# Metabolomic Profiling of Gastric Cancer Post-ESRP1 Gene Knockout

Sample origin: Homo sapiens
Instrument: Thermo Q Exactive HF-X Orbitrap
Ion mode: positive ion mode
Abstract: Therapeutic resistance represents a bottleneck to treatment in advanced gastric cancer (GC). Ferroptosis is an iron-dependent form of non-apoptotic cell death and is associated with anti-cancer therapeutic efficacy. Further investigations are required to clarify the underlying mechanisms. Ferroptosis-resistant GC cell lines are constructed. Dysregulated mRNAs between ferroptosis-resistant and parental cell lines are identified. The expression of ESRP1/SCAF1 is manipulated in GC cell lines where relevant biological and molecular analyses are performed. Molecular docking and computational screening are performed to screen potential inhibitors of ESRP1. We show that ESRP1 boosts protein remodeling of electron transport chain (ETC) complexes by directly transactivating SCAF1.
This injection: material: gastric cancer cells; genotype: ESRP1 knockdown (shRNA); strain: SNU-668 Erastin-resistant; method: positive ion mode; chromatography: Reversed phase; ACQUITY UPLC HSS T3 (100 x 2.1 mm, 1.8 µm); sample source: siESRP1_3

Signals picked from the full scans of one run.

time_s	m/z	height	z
408	689.557	9.7e5	-
408	266.877	9.7e5	-
408	269.201	8.4e5	-
408	311.182	8.0e5	-
408	824.555	8.0e5	-
409	432.279	9.2e5	-
409	282.222	8.9e5	-
409	130.065	8.2e5	-
409	513.362	8.2e5	-
410	214.836	1.1e6	-
410	719.540	9.3e5	-
410	321.314	3.8e6	-
410	619.613	2.4e6	1
410	453.343	2.1e6	-
410	740.518	1.0e6	-
410	89.071	9.3e5	-
410	495.328	8.4e5	-
410	357.267	2.2e6	-
410	340.259	1.9e6	-
410	809.586	1.9e6	-
410	239.858	1.6e6	-
410	196.865	1.1e6	-
410	388.253	1.0e6	-
410	324.835	9.7e5	-
410	313.790	8.7e5	-
410	141.113	8.6e5	-
410	429.318	8.3e5	-
411	80.948	1.3e7	-
411	830.565	1.8e6	1
411	223.154	1.6e6	-
411	276.122	1.4e6	-
411	925.653	1.4e6	-
411	416.310	9.4e5	-
411	435.344	9.0e6	1
411	413.362	1.3e6	-
411	227.175	1.3e6	-
411	451.318	1.2e6	-
411	447.344	1.1e6	-
411	457.275	1.1e6	-
411	281.842	8.4e5	-
